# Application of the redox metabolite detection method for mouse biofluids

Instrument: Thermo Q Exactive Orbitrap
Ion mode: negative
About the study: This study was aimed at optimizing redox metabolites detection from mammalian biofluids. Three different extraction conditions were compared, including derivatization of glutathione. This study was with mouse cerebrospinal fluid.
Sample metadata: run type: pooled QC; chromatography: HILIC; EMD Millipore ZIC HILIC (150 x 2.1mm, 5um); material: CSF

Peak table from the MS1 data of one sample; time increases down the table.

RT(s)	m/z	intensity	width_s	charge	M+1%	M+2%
661	154.996	3.9e4	35	-	-	-
661	410.960	3.8e4	3	-	-	-
661	466.987	3.8e4	7	-	-	-
661	291.083	3.8e4	11	-	-	-
661	365.975	3.7e4	5	-	-	-
661	91.040	3.6e4	52	-	-	-
661	297.883	3.4e4	10	-	-	-
661	238.007	3.2e4	17	-	-	-
661	164.056	3.0e4	11	-	-	-
661	580.026	2.8e4	14	-	-	-
661	133.066	2.8e4	50	-	-	-
662	388.966	5.0e4	36	-	-	-
663	372.004	9.6e4	11	1	14	-
663	239.004	9.4e4	34	-	-	-
663	136.040	6.2e4	315	-	-	-
663	326.961	4.9e4	10	-	-	-
663	201.002	3.2e4	24	-	-	-
665	93.019	3.7e4	9	-	-	-
665	166.041	3.3e4	188	-	-	-
665	111.045	2.8e4	13	-	-	-
666	387.016	4.8e4	20	1	25	-
667	121.029	3.1e5	22	-	-	-
667	284.954	7.4e4	31	-	-	-
667	250.979	5.8e4	15	-	-	-
667	268.989	3.0e4	7	-	-	-
667	169.123	2.8e4	18	-	-	-
668	260.993	9.2e4	4	-	-	-
668	276.987	4.9e4	5	-	-	-
668	321.985	4.5e4	4	-	-	-
668	268.977	4.3e4	30	-	-	-
669	426.937	3.8e5	5	1	15	14
669	391.033	3.7e5	4	1	15	-
669	791.945	1.7e5	7	1	47	-
669	570.998	9.8e4	4	-	-	-
669	390.037	8.8e4	5	-	-	-
669	275.013	6.5e4	3	-	-	-
669	362.993	6.2e4	4	-	-	-
669	364.991	6.1e4	5	-	-	-
669	350.976	5.8e4	4	-	-	-
669	229.987	5.2e4	8	-	-	-
669	385.063	3.3e4	15	-	-	-
669	178.095	3.1e4	53	-	-	-
669	197.995	2.7e4	11	-	-	-
672	117.019	2.6e5	11	-	-	-
672	290.971	6.1e4	31	-	-	-
672	348.956	5.6e4	24	-	-	-
672	170.028	4.5e4	61	-	-	-
672	116.983	3.7e4	33	-	-	-
672	404.028	3.5e4	19	-	-	-
672	112.012	3.5e4	9	-	-	-
674	206.989	1.3e5	33	-	-	-
674	96.977	8.4e4	13	-	-	-
674	144.111	6.8e4	213	-	-	-
674	350.926	4.9e4	23	-	-	-
674	141.092	3.8e4	101	-	-	-
674	303.083	3.3e4	9	-	-	-
674	502.965	2.8e4	19	-	-	-
676	356.943	4.0e4	21	-	-	-
676	517.997	3.5e4	15	-	-	-
676	206.031	3.2e4	24	-	-	-
676	134.047	3.1e4	11	-	-	-
676	92.025	2.8e4	88	-	-	-
676	260.041	2.8e4	12	-	-	-
678	254.989	3.4e4	23	-	-	-
680	121.029	2.6e5	9	-	-	-
680	149.009	6.5e4	18	-	-	-
680	228.205	4.1e4	70	-	-	-
680	93.019	3.1e4	11	-	-	-
680	107.050	2.8e4	99	-	-	-
682	257.981	3.0e5	4	-	-	-
682	426.937	1.6e5	10	-	-	-
682	259.984	9.8e4	4	-	-	-
682	260.992	9.2e4	4	-	-	-
682	364.991	3.6e4	11	1	35	-
683	115.076	3.2e5	24	-	-	-
683	367.052	1.5e5	18	1	12	-
683	380.048	8.2e4	14	1	14	-
683	197.977	3.8e4	24	-	-	-
683	148.033	3.6e4	39	-	-	-
683	253.002	3.4e4	5	-	-	-
683	351.058	3.4e4	7	-	-	-
683	126.020	3.2e4	92	-	-	-
683	137.024	3.2e4	262	-	-	-
683	173.958	2.7e4	28	-	-	-
685	194.082	3.0e4	61	-	-	-
687	96.977	8.9e4	18	-	-	-
687	188.020	5.9e4	18	-	-	-
687	328.925	4.7e4	17	-	-	-
687	180.958	4.1e4	26	-	-	-
687	158.944	3.1e4	26	-	-	-
687	219.969	2.9e4	20	-	-	-
688	257.981	3.5e5	4	1	15	9
688	259.984	1.4e5	4	-	-	-
688	260.992	1.1e5	4	1	9	-
688	570.998	9.6e4	4	-	-	-
688	416.947	5.9e4	4	-	-	-
688	276.987	5.3e4	11	-	-	-
688	321.985	5.0e4	4	-	-	-
688	350.976	3.5e4	4	-	-	-
689	228.932	7.7e4	16	-	-	-
689	232.925	4.4e4	17	-	-	-
689	91.040	3.7e4	57	-	-	-
689	184.968	3.4e4	15	-	-	-
689	312.172	3.0e4	14	-	-	-
690	262.908	3.8e4	13	-	-	-
691	121.030	2.6e5	13	-	-	-
691	110.025	2.5e5	178	-	-	-
691	124.040	4.0e4	44	-	-	-
691	140.966	3.6e4	31	-	-	-
695	362.085	5.2e4	16	1	19	-
696	278.015	3.8e4	18	-	-	-
697	296.026	3.5e4	13	-	-	-
697	256.927	2.9e4	16	-	-	-
698	209.030	3.2e5	28	-	-	-
698	216.934	8.2e4	20	-	-	-
698	238.912	4.7e4	11	-	-	-
698	269.943	4.4e4	21	-	-	-
698	222.935	4.3e4	7	-	-	-
698	134.048	3.7e4	24	-	-	-
698	168.961	3.3e4	18	-	-	-
698	278.905	3.1e4	13	-	-	-
699	312.943	3.4e4	9	-	-	-
699	321.008	3.4e4	14	-	-	-
700	210.972	3.6e5	20	-	-	-
700	110.970	3.2e5	13	-	-	-
700	200.965	3.2e5	13	-	-	-
700	259.984	2.3e5	6	-	-	-
700	220.940	2.3e5	9	-	-	-
700	260.993	1.7e5	6	-	-	-
700	287.953	1.7e5	18	-	-	-
700	150.963	1.3e5	20	-	-	-
700	138.986	1.2e5	9	-	-	-
700	144.946	1.2e5	15	-	-	-
700	276.987	1.1e5	6	-	-	-
700	128.968	1.0e5	15	-	-	-
700	209.976	9.6e4	20	-	-	-
700	366.927	9.6e4	18	1	18	-
700	184.938	7.4e4	20	-	-	-
700	350.976	7.2e4	8	-	-	-
700	289.949	6.9e4	17	-	-	-
700	321.985	6.3e4	7	-	-	-
700	148.955	6.2e4	13	-	-	-
700	185.969	5.7e4	18	-	-	-
700	250.910	5.7e4	16	-	-	-
700	94.993	5.6e4	70	-	-	-
700	531.943	5.5e4	8	-	-	-
700	229.987	5.0e4	4	-	-	-
700	290.947	4.7e4	19	-	-	-
700	348.917	4.4e4	18	-	-	-
700	398.955	4.2e4	5	-	-	-
700	427.940	4.2e4	4	-	-	-
700	148.967	4.1e4	15	-	-	-
700	364.053	3.8e4	18	-	-	-
700	132.995	3.5e4	15	-	-	-
700	336.057	3.1e4	20	-	-	-
700	345.058	3.1e4	8	-	-	-
700	275.013	3.0e4	7	-	-	-
700	261.980	2.9e4	4	-	-	-
700	428.933	2.8e4	6	-	-	-
700	234.932	2.8e4	21	-	-	-
701	270.939	1.5e5	18	-	-	-
702	138.971	3.5e5	9	-	-	-
702	201.052	1.4e5	13	-	-	-
702	416.947	7.7e4	7	1	17	-
702	244.929	5.3e4	12	-	-	-
702	254.982	3.8e4	20	-	-	-
702	365.931	3.6e4	11	-	-	-
702	202.941	3.5e4	11	-	-	-
702	166.044	3.5e4	35	-	-	-
702	222.947	3.0e4	5	-	-	-
702	314.946	3.0e4	10	-	-	-
705	96.960	3.7e5	9	-	-	-
705	281.015	6.6e4	14	-	-	-
707	265.020	2.2e5	4	-	-	-
707	204.999	1.5e5	20	-	-	-
707	582.980	6.9e4	22	1	30	16
707	208.937	6.7e4	11	-	-	-
707	177.029	6.4e4	31	-	-	-
707	273.006	2.9e4	7	-	-	-
707	230.919	2.8e4	8	-	-	-
709	121.029	2.9e5	37	-	-	-
709	792.940	2.2e5	9	1	34	-
709	396.970	2.1e5	10	-	-	-
709	308.981	1.2e5	7	-	-	-
709	229.987	5.6e4	6	-	-	-
709	169.087	4.2e4	83	-	-	-
709	394.931	3.4e4	14	-	-	-
709	252.901	3.1e4	9	-	-	-
709	197.977	3.0e4	9	-	-	-
709	277.995	2.9e4	8	-	-	-
709	134.047	2.8e4	11	-	-	-
709	96.009	2.8e4	48	-	-	-
709	123.056	2.7e4	64	-	-	-
710	308.072	7.9e4	12	2	28	-
711	617.155	1.5e5	13	1	25	-
711	492.932	9.7e4	7	1	25	-
711	238.892	7.1e4	10	-	-	-
711	264.899	3.0e4	21	-	-	-
711	174.937	2.9e4	13	-	-	-
711	639.136	2.8e4	12	-	-	-
